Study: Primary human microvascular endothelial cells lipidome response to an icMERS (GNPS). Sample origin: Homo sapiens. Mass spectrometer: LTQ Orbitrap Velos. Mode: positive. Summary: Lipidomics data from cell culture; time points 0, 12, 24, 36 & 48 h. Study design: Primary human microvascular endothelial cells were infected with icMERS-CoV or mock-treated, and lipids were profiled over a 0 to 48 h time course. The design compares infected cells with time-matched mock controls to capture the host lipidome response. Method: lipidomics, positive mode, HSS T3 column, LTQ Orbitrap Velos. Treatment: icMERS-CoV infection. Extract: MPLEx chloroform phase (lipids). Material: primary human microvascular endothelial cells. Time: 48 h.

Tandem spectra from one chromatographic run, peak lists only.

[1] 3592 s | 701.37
323.313 33
324.374 51
325.393 85
326.362 15
340.417 8
341.201 12
342.100 31
343.148 17
344.111 8
444.251 6
475.474 6
641.729 12
643.758 14
645.651 9
682.157 11
682.879 34
683.881 89
684.582 100

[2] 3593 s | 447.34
99.103 23
141.138 93
148.999 8
167.141 1
287.017 1
289.168 100
289.771 1
307.189 42
429.405 5

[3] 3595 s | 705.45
184.104 12
392.389 8
393.460 8
563.826 6
564.648 18
579.509 5
589.628 6
606.741 8
617.832 5
645.696 15
646.860 5
647.527 14
649.465 20
669.701 13
673.673 5
686.690 43
687.684 100
688.651 9

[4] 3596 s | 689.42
365.191 4
545.513 5
559.469 7
587.537 4
601.573 9
613.722 4
614.968 6
615.657 6
629.527 25
630.588 4
631.754 13
632.721 7
633.544 42
653.665 8
657.680 7
670.723 27
671.688 100
672.644 10

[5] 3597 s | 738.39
227.222 16
266.281 36
267.279 28
311.317 48
368.441 25
378.312 45
482.334 31
551.729 19
663.716 15
664.746 16
665.580 18
677.674 17
682.652 21
695.675 32
703.723 32
719.972 41
720.777 100
721.705 20

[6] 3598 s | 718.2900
184.060 66
283.297 6
304.029 7
364.370 4
365.361 4
378.315 9
379.435 16
380.449 4
433.429 4
577.603 100
657.685 5
658.683 7
660.747 4
661.702 5
662.593 4
699.717 35
700.829 42
701.742 4

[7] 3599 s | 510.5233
269.336 2
283.305 3
297.335 2
311.387 3
326.321 9
339.391 2
367.333 4
396.489 2
397.490 3
416.452 2
454.326 3
455.190 2
475.501 11
487.485 2
491.719 5
492.775 54
493.509 100
494.157 2

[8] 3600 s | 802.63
184.065 100
185.042 6
186.089 3
283.270 11
309.274 11
617.695 3
661.675 1
758.661 3
759.671 8
783.807 5
784.837 4

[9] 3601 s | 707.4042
165.132 1
184.042 11
185.176 1
235.241 1
237.290 1
249.314 1
255.242 1
277.330 1
321.992 91
333.323 27
351.351 92
451.347 2
595.479 1
649.449 1
651.525 8
671.798 1
688.680 10
690.245 100

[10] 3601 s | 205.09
95.868 50
107.086 64
121.101 87
135.117 100
149.132 98

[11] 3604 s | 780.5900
292.336 3
363.393 1
364.306 11
387.399 2
388.419 3
389.651 7
390.364 100
391.346 38
392.306 13
393.295 9
394.317 4
417.407 7
418.374 5
468.309 1
514.342 2
639.637 18
761.777 2
762.699 20

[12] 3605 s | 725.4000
123.078 12
140.144 12
154.043 10
184.074 20
197.184 11
263.328 11
266.285 15
311.295 76
312.297 29
316.077 11
340.101 10
395.750 11
412.913 11
613.433 34
664.711 11
668.486 42
669.500 100
694.535 11

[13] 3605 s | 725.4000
340.204 9
361.251 9
362.336 7
364.296 21
365.276 16
601.629 6
613.589 6
627.529 14
651.771 9
664.658 8
665.655 6
666.621 6
668.538 36
669.599 90
706.719 30
707.688 100
708.638 26
717.027 6

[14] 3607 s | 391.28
71.095 12
109.145 3
113.081 26
121.004 3
123.109 3
135.099 4
147.162 2
148.975 100
166.966 19
173.091 2
191.213 2
205.181 2
261.025 17
279.121 89
293.355 3
299.285 6
317.264 4
373.344 9

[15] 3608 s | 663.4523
439.203 14
495.266 100
551.329 79
607.392 23
663.454 2

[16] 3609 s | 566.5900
300.375 10
548.698 100
549.633 34

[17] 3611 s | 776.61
184.062 100
185.104 2
385.268 2
386.272 2
390.380 1
392.314 5
419.361 1
591.611 13
634.741 1
635.681 6
652.798 1
653.630 2
689.502 1
716.851 1
733.627 30
757.832 4
758.775 6
759.768 2

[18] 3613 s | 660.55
203.167 2
269.216 4
287.336 9
313.286 3
339.297 71
353.425 1
361.297 9
387.362 2
405.334 1
586.672 1
600.656 3
602.497 3
624.806 4
625.687 20
628.858 1
641.817 3
642.750 36
643.607 100

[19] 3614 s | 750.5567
184.090 100
185.027 24
340.025 8
361.224 7
364.269 25
387.360 9
390.323 45
410.390 8
609.563 11
617.447 7
663.284 62
673.532 6
689.716 18
690.661 9
714.834 7
715.991 6
732.690 44
733.763 12

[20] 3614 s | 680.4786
304.270 3
311.312 100
340.226 4
466.715 3
537.484 10
551.477 3
589.031 3
617.756 4
620.698 3
623.853 4
624.616 6
644.810 7
645.819 10
648.782 3
662.180 6
662.849 28
663.683 76
664.557 3

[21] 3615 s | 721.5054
184.052 60
185.017 5
340.065 2
347.427 3
364.870 3
371.081 100
393.318 2
465.457 2
482.560 2
539.710 2
580.571 11
615.388 2
661.781 2
662.919 1
665.665 4
675.517 1
703.464 13
704.648 19

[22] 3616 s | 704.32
184.139 32
364.418 9
366.345 12
391.291 9
392.406 85
563.723 14
572.635 11
592.629 7
641.792 7
643.822 17
644.938 18
646.774 10
648.647 15
667.678 8
668.722 7
685.832 78
686.775 100
687.788 9

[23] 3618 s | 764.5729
102.128 100
125.000 2
184.073 83
185.077 19
186.078 7
262.252 2
292.300 1
293.303 1
579.533 2

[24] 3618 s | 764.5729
184.033 100
185.045 25
186.049 6
262.324 2
293.312 2
577.483 3
578.780 3
579.603 50
584.690 7
639.701 3
663.537 4
676.681 2
704.741 2
721.611 9
729.781 3
745.807 6
746.843 12
747.827 3

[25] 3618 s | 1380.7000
730.291 22
752.689 4
797.042 9
808.651 4
815.156 6
986.238 5
997.887 6
1014.930 100
1016.009 40
1016.932 14
1086.006 6
1121.660 9
1176.892 35
1177.809 73
1178.963 34
1196.050 5
1334.383 10
1336.255 5

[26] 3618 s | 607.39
439.203 15
495.266 100
551.329 62
607.392 11

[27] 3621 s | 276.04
93.118 2
121.097 1
131.092 5
152.093 2
158.207 3
187.184 3
193.085 4
199.138 6
206.195 3
212.111 4
213.025 1
230.129 1
234.183 6
241.255 20
247.219 4
258.247 15
259.125 100
260.230 5

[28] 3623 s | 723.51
111.116 5
125.876 3
140.050 4
184.073 23
185.076 5
186.078 4
282.194 4
340.005 15
371.047 80
372.050 55
373.043 100
413.328 3
457.341 3
582.832 3
590.498 3
611.429 8
657.794 4
667.484 24

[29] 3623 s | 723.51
184.072 13
185.044 6
340.046 9
371.068 54
372.075 33
373.055 40
451.425 4
552.197 3
594.386 4
608.401 5
611.568 4
622.266 5
663.591 9
664.513 28
665.632 4
667.583 36
704.788 14
706.254 100

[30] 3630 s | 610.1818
147.066 5
149.045 18
221.084 36
239.095 11
266.999 15
281.051 23
281.247 6
282.251 5
285.009 34
299.062 18
344.977 6
355.070 100
400.985 18
415.037 9
418.996 7
496.269 6
497.272 12
553.335 11

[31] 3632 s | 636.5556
267.231 2
281.214 1
311.265 2
323.330 2
337.279 29
339.307 30
352.348 2
364.392 2
365.235 2
562.690 2
576.646 2
578.616 3
580.434 5
581.309 2
600.975 7
601.583 91
618.634 48
619.585 100

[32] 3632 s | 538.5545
95.085 3
97.101 1
109.101 2
123.117 2
130.086 1
183.175 8
211.206 3
239.237 100
267.268 91
272.295 4
295.300 2
300.326 4
323.331 7
520.544 3
538.553 27

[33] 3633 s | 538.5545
183.204 4
211.198 2
239.234 96
267.280 100
267.962 5
272.297 13
282.295 2
295.331 2
300.369 18
323.338 11
356.406 2
504.959 1
509.610 2
520.617 15
521.520 4

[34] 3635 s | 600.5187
262.290 2
264.283 1
355.342 2
383.325 100
383.926 3
411.367 14
439.403 79
440.016 2
581.625 1
582.619 6
583.516 2

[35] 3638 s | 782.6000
184.136 1
389.328 11
390.362 24
391.345 19
392.315 41
393.301 48
394.285 22
641.599 100
642.273 2
723.565 6
739.555 3
763.671 4
764.650 17

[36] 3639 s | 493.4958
223.203 4
269.297 4
283.267 3
297.356 3
311.343 5
339.268 4
353.405 3
367.335 3
395.479 4
409.398 6
419.496 3
435.530 12
437.463 6
448.449 5
457.508 14
461.500 5
475.497 100
476.503 9

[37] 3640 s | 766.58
102.127 29
103.131 6
184.073 100
203.180 3
264.269 2
340.320 6
341.326 3
361.274 13
365.340 4
366.344 6
375.289 15
378.276 2
389.305 13
392.290 3
406.309 3
625.511 4
668.480 3
766.576 5

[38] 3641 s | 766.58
184.026 28
361.274 23
366.365 16
375.384 16
378.340 44
389.398 17
392.392 50
406.328 100
581.616 32
625.608 36
668.539 11
707.646 13
710.617 11
721.603 9
723.695 9
747.853 14
748.728 73
749.647 28

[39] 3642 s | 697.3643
195.219 1
209.268 2
221.228 1
304.727 1
323.324 100
340.018 31
641.604 2
677.734 2
678.706 5
680.236 75

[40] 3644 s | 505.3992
123.154 11
137.172 8
151.129 8
165.180 6
193.242 8
319.189 5
337.382 6
351.436 6
379.388 5
393.402 5
407.449 5
435.429 6
447.530 6
449.500 7
459.527 5
486.473 10
487.495 100
488.467 7

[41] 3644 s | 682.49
95.085 4
97.102 2
109.101 5
123.117 3
169.012 3
187.142 2
234.188 2
283.263 9
297.279 86
311.294 100
312.299 11
313.300 6
325.312 4
352.393 2
396.335 3
397.921 2
646.601 2
668.659 2

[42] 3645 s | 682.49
197.071 12
215.002 18
297.251 75
311.273 100
327.131 30
328.189 21
439.149 35
440.230 52
551.216 27
552.407 69
570.503 13
624.710 15
626.496 12
646.862 12
647.661 13
664.061 15
664.690 79
665.641 32

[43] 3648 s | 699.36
305.373 10
323.261 71
324.392 25
340.099 9
341.122 11
342.051 15
425.338 8
426.368 6
440.465 6
475.377 16
523.663 6
552.369 10
641.664 6
643.571 10
680.684 28
681.710 52
682.352 100
690.417 7

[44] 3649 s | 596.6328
368.430 4
560.714 9
561.667 8
577.748 5
578.716 100
579.690 39

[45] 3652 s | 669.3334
277.296 9
283.287 28
284.335 6
295.310 65
311.277 31
312.270 7
339.377 4
340.015 23
529.531 7
557.459 5
585.525 3
611.530 12
612.467 27
613.476 44
633.725 4
650.772 36
651.782 100
652.543 54

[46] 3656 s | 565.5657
267.268 3
281.295 22
282.279 98
283.281 1
296.331 1
298.311 1
299.306 35
309.327 23
310.311 100
327.337 35
547.559 1
548.577 2
565.569 5

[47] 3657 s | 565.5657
267.320 3
281.338 89
282.280 19
284.344 1
298.355 2
299.310 29
309.373 100
310.309 17
327.353 33
509.242 5
546.656 4
547.588 23
548.592 7

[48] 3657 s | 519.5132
95.085 72
97.101 45
109.101 100
111.117 37
113.060 26
121.101 21
123.117 90
137.096 19
137.133 83
141.091 15
151.148 39
155.107 16
165.127 20
165.164 25
179.143 16
179.180 19
183.138 25
519.520 55

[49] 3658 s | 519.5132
267.235 6
281.207 6
295.242 8
309.261 9
323.275 12
337.266 12
351.280 12
365.301 13
375.371 6
379.294 16
393.384 13
407.346 11
421.384 12
435.380 17
449.502 9
463.392 10
483.462 10
501.468 100

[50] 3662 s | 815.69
184.074 100
185.010 26
186.017 9
630.610 3
797.756 32

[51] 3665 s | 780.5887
294.298 3
364.282 3
389.346 39
390.312 3
392.253 100
392.959 2
417.337 1
418.318 3
512.315 2
639.578 5
762.622 16

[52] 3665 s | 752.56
120.966 26
121.101 5
145.998 6
164.008 57
184.073 46
185.077 16
186.077 20
279.269 9
307.300 8
361.274 22
389.306 14
392.292 7
441.237 7
469.267 8
589.555 27
611.536 19
696.556 7
709.514 100

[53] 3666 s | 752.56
184.053 7
185.121 3
186.030 4
361.205 9
364.211 11
386.306 3
389.276 6
392.301 31
414.319 5
589.583 3
611.535 5
627.657 3
629.684 4
665.476 4
695.656 5
696.579 10
709.530 100
734.640 13

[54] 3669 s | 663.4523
439.202 2
495.265 20
551.328 79
607.391 100
663.453 47

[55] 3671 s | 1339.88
626.461 14
632.851 32
663.653 16
731.612 13
746.659 19
762.516 15
774.652 100
956.891 17
1015.779 11
1106.023 16
1118.948 21
1135.849 12
1177.892 14
1206.408 12
1219.480 18
1282.129 15
1295.700 13
1321.992 84

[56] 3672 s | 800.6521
184.065 100
185.030 4
615.626 1
657.646 5
658.724 15
659.650 64
740.704 2
770.821 1
781.743 3
782.804 3

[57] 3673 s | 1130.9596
95.085 2
97.027 3
100.124 1
135.117 2
184.073 4
250.252 4
252.268 12
264.268 100
266.284 5
278.284 28
282.279 14
296.297 3
423.046 1
466.293 1
626.626 3
628.639 5
770.396 2
968.681 2

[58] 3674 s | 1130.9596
264.256 8
278.324 3
450.497 2
466.464 1
467.524 2
468.555 100
498.388 1
626.670 20
627.700 2
628.642 2
644.681 25
645.766 3
663.557 1
761.672 2
806.922 4
968.811 12
969.917 2
1112.122 1

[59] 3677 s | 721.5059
184.042 100
185.138 7
353.415 4
371.139 8
504.576 4
524.630 6
634.707 5
645.558 4
663.776 11
665.686 13
676.795 4
685.008 5
685.888 6
686.876 11
689.594 3
702.773 15
703.759 24
704.688 35

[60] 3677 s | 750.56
184.027 100
185.036 20
186.089 7
361.360 2
364.299 3
387.284 1
390.350 4
451.268 2
479.496 3
626.629 38
649.757 1
663.425 4
690.871 1
694.544 1
705.498 2
731.868 2
732.757 5
733.675 1

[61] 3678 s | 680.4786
283.150 5
311.312 44
324.403 5
426.499 12
427.165 5
567.707 4
568.378 7
617.782 9
620.740 12
622.921 11
623.653 18
624.480 100
644.753 9
645.755 28
646.656 5
661.821 11
662.763 66
663.626 57

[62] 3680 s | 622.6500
282.335 1
300.321 3
352.693 1
365.380 1
366.361 2
559.687 2
562.701 1
564.666 10
566.489 6
567.398 3
576.600 1
577.659 2
586.728 3
587.689 5
590.678 1
604.683 42
605.631 100
606.475 1

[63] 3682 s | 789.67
184.058 100
185.055 20
186.048 6
604.717 1
770.736 4
771.734 19
772.671 1

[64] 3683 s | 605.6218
95.085 51
97.101 76
109.101 100
111.117 77
121.101 8
123.117 63
125.132 33
127.112 14
135.117 7
137.133 42
139.148 9
149.132 8
151.148 53
165.164 18
179.180 11
191.180 6
193.195 10
207.211 5

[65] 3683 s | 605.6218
137.086 16
139.105 14
151.123 37
153.124 13
165.132 18
179.196 16
193.214 34
207.173 10
265.248 11
543.579 7
545.547 8
549.521 11
559.611 9
561.590 8
569.588 45
586.748 18
587.630 100
588.546 34

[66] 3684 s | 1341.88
607.604 18
655.472 24
748.670 24
774.703 49
775.834 76
776.851 21
797.025 18
855.003 23
874.672 96
919.373 21
958.946 29
1034.847 17
1120.896 31
1139.435 22
1179.639 30
1282.197 19
1312.234 18
1323.973 100

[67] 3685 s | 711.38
151.164 1
309.346 2
319.288 25
336.323 3
337.300 100
339.960 25
342.347 2
370.435 3
564.486 2
565.615 2
580.655 1
587.661 1
655.490 10
665.417 1
666.430 2
692.180 2
692.958 12
694.181 70

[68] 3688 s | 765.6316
198.196 10
311.296 8
316.208 10
340.283 2
368.355 100
368.956 2
394.385 11
406.337 2
450.440 11
481.391 72
482.089 2
568.466 33
580.629 6
667.669 2
690.650 71
709.645 3
733.715 4
747.742 4

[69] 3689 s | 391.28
113.104 31
148.994 100
167.018 21
261.218 13
279.094 89
293.327 2
294.350 5
373.445 6

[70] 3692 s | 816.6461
184.011 100
185.029 16
186.037 6
632.609 12
758.637 1
798.967 1
799.711 8

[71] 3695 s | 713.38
319.306 19
321.369 17
337.299 79
339.391 57
342.196 22
439.399 27
440.385 31
467.412 21
468.423 22
475.472 12
524.493 13
655.683 14
657.287 13
676.796 22
677.712 23
694.974 44
695.895 100
696.533 91

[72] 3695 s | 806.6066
91.054 15
93.070 13
95.085 16
105.070 12
119.085 19
121.101 13
129.055 11
131.086 12
133.101 15
203.180 20
255.232 25
348.362 22
361.274 100
387.289 21
389.305 12
392.292 17
415.320 49
446.339 43

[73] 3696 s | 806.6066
255.245 3
348.419 1
361.271 17
387.293 4
389.287 1
390.256 3
392.285 32
415.296 13
418.311 5
420.332 10
446.316 100
446.944 3
449.386 1
484.209 2
665.590 20
787.974 1
788.638 20
789.698 1

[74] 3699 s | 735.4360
184.061 9
305.291 1
322.027 26
357.138 1
361.380 32
379.335 100
593.674 1
594.693 3
690.609 1
716.719 5
718.278 45
